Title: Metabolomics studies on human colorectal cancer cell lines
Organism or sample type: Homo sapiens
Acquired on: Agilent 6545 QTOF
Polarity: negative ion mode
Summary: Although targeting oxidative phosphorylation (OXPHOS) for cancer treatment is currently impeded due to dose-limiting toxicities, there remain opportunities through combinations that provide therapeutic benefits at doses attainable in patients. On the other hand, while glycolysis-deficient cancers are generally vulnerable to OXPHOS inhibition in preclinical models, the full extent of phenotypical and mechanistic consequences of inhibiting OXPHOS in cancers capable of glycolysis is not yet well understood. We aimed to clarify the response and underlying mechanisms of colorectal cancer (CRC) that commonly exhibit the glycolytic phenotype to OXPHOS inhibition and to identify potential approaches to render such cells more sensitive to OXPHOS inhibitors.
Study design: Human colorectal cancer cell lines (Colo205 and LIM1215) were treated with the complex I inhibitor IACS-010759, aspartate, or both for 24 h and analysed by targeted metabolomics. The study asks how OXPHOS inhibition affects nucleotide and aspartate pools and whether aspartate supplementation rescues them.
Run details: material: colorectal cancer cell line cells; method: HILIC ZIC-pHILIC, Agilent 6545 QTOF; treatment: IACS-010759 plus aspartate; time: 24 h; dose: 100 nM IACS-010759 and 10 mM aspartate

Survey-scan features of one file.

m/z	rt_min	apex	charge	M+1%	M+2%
147.049	12.56	2.8e4	-	-	-
74.035	12.56	1.3e4	-	-	-
146.061	12.58	2.3e5	-	-	-
98.025	12.59	2.0e4	-	-	-
320.010	12.59	1.2e4	1	23	-
124.991	12.72	1.1e4	-	-	-
148.059	12.87	2.3e4	1	9	8
148.044	12.88	4.8e4	1	7	6
172.069	12.96	1.2e4	-	-	-
127.091	12.97	1.0e4	-	-	-
203.100	12.99	1.3e4	1	18	-
171.083	13.02	6.3e4	-	-	-
127.076	13.02	2.1e4	1	11	-
203.082	13.03	2.5e4	1	16	-
171.066	13.04	1.3e5	-	-	-
157.044	13.12	9.4e3	-	-	-
157.025	13.20	1.7e4	-	-	-
151.026	13.23	1.5e4	-	-	-
417.095	13.23	1.1e4	-	-	-
417.095	13.75	1.2e4	-	-	-
149.045	14.00	1.1e4	1	10	-
417.095	14.05	1.0e4	-	-	-
122.099	14.06	1.2e4	-	-	-
116.072	14.09	8.0e4	-	-	-
116.085	14.09	4.1e4	1	7	-
122.086	14.12	2.4e4	-	-	-
417.095	14.36	1.1e4	1	25	-
114.056	14.39	5.0e4	-	-	-
114.070	14.40	2.5e4	-	-	-
308.994	14.57	1.0e4	-	-	-
111.020	14.58	9.7e3	-	-	-
239.003	14.62	2.4e4	-	-	-
135.030	14.63	3.8e5	-	-	-
135.043	14.64	2.0e5	-	-	-
287.051	14.64	1.6e4	1	17	-
316.981	14.68	9.4e3	-	-	-
334.991	14.70	1.1e4	-	-	-
136.033	14.71	1.9e4	-	-	-
136.047	14.71	9.5e3	-	-	-
239.021	14.72	1.2e4	-	-	-
180.083	14.82	5.4e4	-	-	-
181.070	14.83	1.3e4	1	15	-
180.067	14.88	1.1e5	-	-	-
354.030	14.89	1.8e4	-	-	-
245.062	14.91	2.2e4	1	8	-
245.043	14.92	4.5e4	1	8	3
115.004	14.93	1.0e4	-	-	-
352.097	15.02	9.4e3	-	-	-
154.962	15.12	2.1e4	-	-	-
313.930	15.13	1.1e4	-	-	-
163.025	15.23	9.1e3	-	-	-
352.076	15.27	2.1e4	-	-	-
165.040	15.35	6.6e4	-	-	-
165.056	15.36	3.3e4	-	-	-
417.095	15.36	1.1e4	-	-	-
215.049	15.56	3.1e4	-	-	-
308.098	15.59	2.2e4	1	18	-
170.833	15.59	1.5e4	-	-	-
215.032	15.60	6.1e4	1	9	37
308.119	15.60	1.1e4	1	19	-
168.836	15.62	9.8e3	-	-	-
249.994	15.65	6.5e4	-	-	-
233.924	15.65	9.6e3	-	-	-
955.969	15.66	8.6e4	-	-	-
209.934	15.66	1.4e4	-	-	-
435.084	15.69	1.2e4	-	-	-
289.068	15.69	1.1e4	-	-	-
210.931	15.70	5.7e4	-	-	-
210.948	15.70	3.1e4	1	10	9
208.952	15.71	7.4e4	-	-	-
957.966	15.71	2.8e4	-	-	-
346.871	15.71	1.2e4	-	-	-
956.971	15.72	1.7e4	-	-	-
288.927	15.72	1.2e4	1	20	-
208.934	15.73	1.4e5	-	-	-
80.917	15.73	1.2e4	-	-	-
348.868	15.73	1.1e4	-	-	-
172.831	15.74	1.2e4	-	-	-
232.924	15.78	5.8e4	-	-	-
288.908	15.78	2.5e4	1	16	-
287.911	15.81	9.8e3	-	-	-
346.054	15.82	1.3e4	1	17	-
286.912	15.85	5.2e4	-	-	-
232.943	15.86	2.9e4	-	-	-
291.065	15.86	1.5e4	1	10	-
369.041	15.87	9.3e3	1	16	13
217.047	15.90	1.3e4	-	-	-
225.065	15.92	3.0e4	-	-	-
223.086	15.94	4.2e4	-	-	-
223.068	15.95	8.7e4	-	-	-
225.083	15.95	1.5e4	-	-	-
195.067	15.99	1.2e4	-	-	-
195.051	16.00	2.6e4	1	9	-
187.091	16.03	3.0e4	-	-	-
662.100	16.03	1.6e4	1	32	9
286.931	16.04	2.1e4	-	-	-
187.108	16.04	1.5e4	-	-	-
540.052	16.05	1.5e4	1	21	-
249.026	16.09	4.4e5	-	-	-
417.094	16.16	1.0e4	-	-	-
310.901	16.17	9.3e3	-	-	-
292.890	16.21	1.3e4	-	-	-
173.957	16.22	1.8e4	-	-	-
313.930	16.22	1.3e4	-	-	-
172.958	16.23	1.5e5	-	-	-
154.947	16.23	6.3e4	-	-	-
154.962	16.23	3.2e4	-	-	-
136.937	16.24	2.1e4	-	-	-
136.951	16.24	9.6e3	-	-	-
172.973	16.26	7.2e4	1	12	-
171.007	16.26	1.6e4	-	-	-
174.957	16.26	1.2e4	-	-	-
249.027	16.27	4.4e5	-	-	-
292.015	16.35	3.2e4	-	-	-
218.067	16.36	1.9e4	-	-	-
292.036	16.36	1.8e4	1	19	-
218.084	16.36	8.8e3	-	-	-
165.019	16.37	2.5e4	1	17	-
215.032	16.39	1.9e4	-	-	-
165.037	16.39	1.4e4	-	-	-
215.050	16.39	1.1e4	-	-	-
118.051	16.40	2.9e5	-	-	-
121.029	16.40	1.3e4	1	11	-
352.097	16.40	9.5e3	-	-	-
118.064	16.41	1.5e5	-	-	-
298.134	16.41	4.3e4	-	-	-
61.989	16.41	4.3e4	-	-	-
61.999	16.41	2.1e4	-	-	-
74.025	16.42	2.2e4	-	-	-
337.904	16.42	1.2e4	-	-	-
560.896	16.42	9.2e3	-	-	-
298.113	16.43	8.6e4	1	13	3
74.036	16.43	1.1e4	-	-	-
242.051	16.44	1.1e4	-	-	-
560.872	16.49	1.9e4	-	-	-
188.073	16.52	3.4e4	-	-	-
188.056	16.56	7.0e4	1	10	2
231.061	16.57	3.1e4	-	-	-
304.060	16.57	1.8e4	-	-	-
231.080	16.57	1.5e4	1	13	-
350.039	16.57	1.2e4	-	-	-
143.046	16.58	1.4e4	-	-	-
657.122	16.58	1.2e4	1	30	18
562.871	16.58	9.1e3	-	-	-
161.046	16.59	3.3e4	-	-	-
304.081	16.59	9.6e3	-	-	-
272.088	16.60	4.9e4	1	12	-
272.107	16.60	2.5e4	-	-	-
613.159	16.60	1.4e4	1	27	-
306.075	16.61	2.3e6	1	9	4
306.117	16.61	3.5e5	-	-	-
307.097	16.61	1.1e5	-	-	-
328.057	16.61	3.6e4	1	16	8
328.078	16.61	1.8e4	-	-	-
635.140	16.61	1.8e4	1	31	18
261.072	16.61	1.7e4	-	-	-
679.104	16.61	1.1e4	1	33	-
361.006	16.61	1.0e4	1	23	13
161.061	16.62	1.7e4	-	-	-
367.105	16.62	1.6e4	-	-	-
288.065	16.62	9.4e3	1	21	-
261.091	16.65	8.9e3	-	-	-
88.041	16.77	2.5e4	-	-	-
89.025	16.77	1.7e4	-	-	-
88.052	16.77	1.3e4	-	-	-
71.014	16.78	1.7e4	-	-	-
179.056	16.79	3.0e4	1	8	-
195.051	16.79	2.8e4	1	12	-
179.072	16.80	1.3e4	-	-	-
195.067	16.81	1.4e4	-	-	-
113.025	16.83	1.4e4	-	-	-
96.982	16.84	2.0e4	-	-	-
96.971	16.85	3.3e4	-	-	-
78.970	16.89	1.1e4	-	-	-
95.962	16.89	9.1e3	-	-	-
182.059	16.90	1.1e4	-	-	-
78.960	16.92	1.8e4	-	-	-
244.058	16.92	1.0e4	1	17	-
146.066	16.98	3.9e5	-	-	-
147.064	16.98	3.1e4	1	16	-
326.120	16.98	1.6e4	-	-	-
146.046	16.99	1.4e6	1	4	1
102.056	17.01	9.9e4	1	6	-
128.035	17.01	7.4e4	1	8	-
102.069	17.01	5.3e4	1	6	-
326.126	17.01	1.6e4	1	22	-
168.028	17.03	9.6e3	1	12	-
128.050	17.04	3.9e4	-	-	-
174.040	17.05	3.3e4	-	-	-
314.096	17.05	1.0e4	-	-	-
319.026	17.06	1.2e4	1	35	-
174.057	17.08	1.8e4	-	-	-
325.124	17.11	7.8e4	-	-	-
313.112	17.11	1.5e4	-	-	-
325.144	17.12	3.8e4	-	-	-
108.013	17.13	1.2e4	-	-	-
145.062	17.18	9.0e5	-	-	-
145.076	17.18	3.4e5	-	-	-
167.044	17.19	1.3e4	-	-	-
127.051	17.21	4.8e4	-	-	-
292.057	17.21	1.3e4	-	-	-
127.065	17.22	2.2e4	-	-	-
426.022	17.23	1.9e4	-	-	-
125.010	17.29	2.0e4	-	-	-
126.005	17.31	2.9e4	-	-	-
304.070	17.31	1.7e4	-	-	-
79.969	17.32	2.7e4	-	-	-
124.021	17.33	3.2e5	1	3	-
124.007	17.34	7.9e5	-	-	-
79.958	17.34	5.7e4	-	-	-
126.017	17.39	1.6e4	-	-	-
133.034	17.40	2.2e4	-	-	-
132.031	17.43	4.3e5	-	-	-
132.045	17.43	2.3e5	1	5	-
88.052	17.43	4.6e4	-	-	-
115.004	17.43	2.0e4	1	7	-
1045.004	17.43	1.2e4	-	-	-
271.003	17.43	1.1e4	1	12	-
115.017	17.43	9.0e3	-	-	-
88.041	17.45	9.2e4	-	-	-
279.026	17.45	1.0e4	-	-	-
154.012	17.47	9.4e3	-	-	-
297.972	17.47	9.3e3	1	16	-
606.073	17.50	2.2e4	1	21	-
147.030	17.74	1.6e4	-	-	-
214.048	17.75	1.1e4	1	13	-
249.994	17.82	5.2e4	-	-	-
228.931	17.92	9.1e3	-	-	-
249.994	17.94	5.4e4	-	-	-
294.903	17.98	1.1e4	-	-	-
104.035	18.03	7.0e4	1	5	-
334.895	18.04	8.9e3	-	-	-
104.048	18.05	3.5e4	1	5	-
188.939	18.10	1.5e4	-	-	-
122.982	18.16	1.2e4	-	-	-
122.967	18.17	2.3e4	-	-	-
505.987	18.53	2.8e4	1	15	-
89.025	18.72	5.2e4	1	6	2
89.036	18.72	2.6e4	-	-	-
115.016	18.74	1.1e5	-	-	-
134.031	18.74	2.5e4	-	-	-
71.024	18.74	2.4e4	-	-	-
133.014	18.75	1.5e6	1	4	1
115.004	18.75	2.3e5	1	5	1
71.014	18.75	4.9e4	-	-	-
133.034	18.76	3.5e5	-	-	-
565.046	18.91	9.8e3	-	-	-
172.973	19.45	7.0e4	-	-	-
174.957	19.45	1.1e4	-	-	-
292.891	19.46	9.8e3	-	-	-
232.924	19.47	4.3e4	-	-	-
172.958	19.49	1.4e5	-	-	-
232.943	19.49	2.2e4	-	-	-
154.962	19.51	4.2e4	-	-	-
136.937	19.54	2.1e4	-	-	-
154.947	19.59	8.2e4	-	-	-
173.957	19.60	1.5e4	-	-	-
136.951	19.60	1.0e4	-	-	-
155.947	19.64	1.2e4	-	-	-
87.009	19.64	9.5e3	-	-	-
179.056	19.68	3.0e5	1	7	-
179.073	19.68	1.6e5	1	6	-
161.046	19.68	1.7e4	1	10	-
61.989	19.72	1.0e4	-	-	-
249.994	19.94	5.3e4	-	-	-
154.062	20.43	9.4e3	-	-	-
160.949	20.69	1.2e4	-	-	-
60.994	20.75	2.2e4	-	-	-
61.003	20.75	1.1e4	-	-	-
191.019	20.77	1.3e4	-	-	-
96.961	20.85	9.7e3	-	-	-
249.994	21.32	5.0e4	-	-	-
249.994	21.74	5.1e4	-	-	-
288.949	22.48	1.2e4	-	-	-
352.076	22.54	1.3e4	-	-	-
136.937	22.72	2.6e4	-	-	-
154.962	22.77	5.1e4	-	-	-
172.958	22.78	1.8e5	-	-	-
154.947	22.78	9.9e4	-	-	-
155.947	22.79	1.3e4	-	-	-
249.994	22.80	3.9e4	-	-	-
136.951	22.81	1.4e4	-	-	-
292.891	22.90	1.6e4	-	-	-
174.957	22.99	1.4e4	-	-	-
172.973	23.15	9.0e4	-	-	-
232.943	23.18	2.6e4	-	-	-
232.924	23.22	5.1e4	-	-	-
173.974	23.22	1.0e4	-	-	-
198.954	23.39	1.4e4	-	-	-
96.979	23.49	8.8e3	-	-	-
173.957	23.50	2.1e4	-	-	-
249.994	23.71	2.2e4	-	-	-
99.926	24.11	2.0e4	-	-	-
196.905	24.12	2.4e4	-	-	-
272.903	24.15	3.2e4	-	-	-
116.929	24.21	1.1e5	-	-	-
196.920	24.21	1.3e4	-	-	-
194.906	24.22	3.2e5	-	-	-
350.860	24.22	1.2e4	-	-	-
194.921	24.23	1.6e5	-	-	-
116.942	24.24	5.5e4	-	-	-
192.911	24.24	1.8e4	-	-	-
272.883	24.28	6.6e4	1	24	-
195.906	24.28	5.4e4	-	-	-
117.929	24.28	1.3e4	-	-	-
176.895	24.30	3.9e4	-	-	-
176.912	24.30	2.0e4	-	-	-
195.922	24.32	2.6e4	-	-	-
99.938	24.32	1.1e4	-	-	-
274.884	24.33	1.0e4	-	-	-
196.921	24.51	1.0e4	-	-	-
248.992	24.67	4.3e5	-	-	-
407.924	24.81	1.2e4	-	-	-
198.959	24.90	1.1e4	-	-	-
484.904	24.93	2.0e4	1	29	-
198.954	25.16	1.2e4	1	10	-
198.968	25.16	9.2e3	-	-	-
198.960	25.53	9.6e3	-	-	-
328.945	25.62	1.0e4	-	-	-
484.904	25.74	3.3e4	-	-	-
198.960	25.74	1.0e4	-	-	-
328.924	25.84	2.1e4	-	-	-
328.946	25.89	1.0e4	-	-	-
417.095	25.89	9.5e3	1	25	-
191.019	25.90	9.6e3	-	-	-
198.960	26.12	1.2e4	-	-	-
407.924	26.17	2.2e4	-	-	-
198.955	26.26	1.1e4	-	-	-
164.035	26.33	9.3e3	-	-	-
588.853	26.35	1.2e4	-	-	-
232.928	26.55	1.1e4	-	-	-
198.955	26.61	1.3e4	-	-	-
252.014	26.71	3.3e4	1	22	-
407.924	26.71	2.7e4	-	-	-
252.034	26.76	1.6e4	-	-	-
388.890	27.00	2.8e4	-	-	-
388.912	27.00	1.4e4	-	-	-
407.924	27.03	2.6e4	-	-	-
485.902	27.07	1.4e4	-	-	-
485.879	27.21	2.7e4	-	-	-
466.869	27.21	1.6e4	-	-	-
198.955	27.26	9.7e3	-	-	-
484.880	27.27	1.1e5	-	-	-
407.924	27.27	2.8e4	-	-	-
406.926	27.30	1.4e5	-	-	-
436.087	27.30	1.1e4	-	-	-
417.095	27.30	9.8e3	-	-	-
562.857	27.32	3.0e4	1	35	-
406.901	27.34	2.7e5	1	20	17
486.878	27.38	2.6e4	1	22	-
564.855	27.45	9.3e3	-	-	-
411.111	27.51	1.1e4	-	-	-
435.084	27.67	4.2e4	-	-	-
407.924	27.67	2.3e4	-	-	-
198.956	27.70	1.1e4	-	-	-
408.922	27.78	1.6e4	-	-	-
237.143	27.82	2.5e4	-	-	-
239.140	27.84	2.0e4	1	16	7
237.124	27.86	4.8e4	-	-	-
239.158	27.86	9.7e3	-	-	-
411.089	27.87	2.6e4	-	-	-
411.111	27.89	1.3e4	-	-	-
156.946	28.30	9.4e3	-	-	-
174.971	28.33	9.0e3	-	-	-
155.947	28.36	1.5e4	-	-	-
156.946	28.55	9.9e3	-	-	-
194.905	28.71	1.2e5	-	-	-
188.035	28.71	7.1e4	1	12	-
194.921	28.71	6.2e4	1	16	9
188.051	28.71	3.3e4	-	-	-
170.997	28.71	2.6e4	-	-	-
195.905	28.71	2.0e4	-	-	-
116.929	28.71	1.9e4	-	-	-
176.895	28.71	1.5e4	1	15	-
293.175	28.71	1.1e4	1	21	-
171.012	28.71	1.1e4	-	-	-
93.034	28.71	9.7e3	-	-	-
467.139	28.71	9.1e3	-	-	-
406.901	28.72	6.9e4	1	20	15
144.045	28.72	6.1e4	1	12	-
272.883	28.72	4.0e4	1	25	-
406.925	28.72	3.4e4	1	16	-
144.060	28.72	3.1e4	-	-	-
272.902	28.72	2.0e4	-	-	-
288.974	28.72	2.0e4	-	-	-
238.978	28.72	2.0e4	-	-	-
230.986	28.72	2.0e4	-	-	-
223.170	28.72	1.9e4	-	-	-
267.160	28.72	1.4e4	1	31	-
130.993	28.72	1.3e4	-	-	-
180.989	28.72	1.1e4	-	-	-
240.160	28.72	1.0e4	-	-	-
338.971	28.72	1.0e4	-	-	-
231.005	28.72	1.0e4	-	-	-
238.995	28.72	9.6e3	-	-	-
388.890	28.72	9.6e3	-	-	-
350.861	28.72	9.1e3	-	-	-
208.934	28.72	9.0e3	-	-	-
188.981	28.72	8.9e3	-	-	-
288.995	28.72	8.8e3	-	-	-
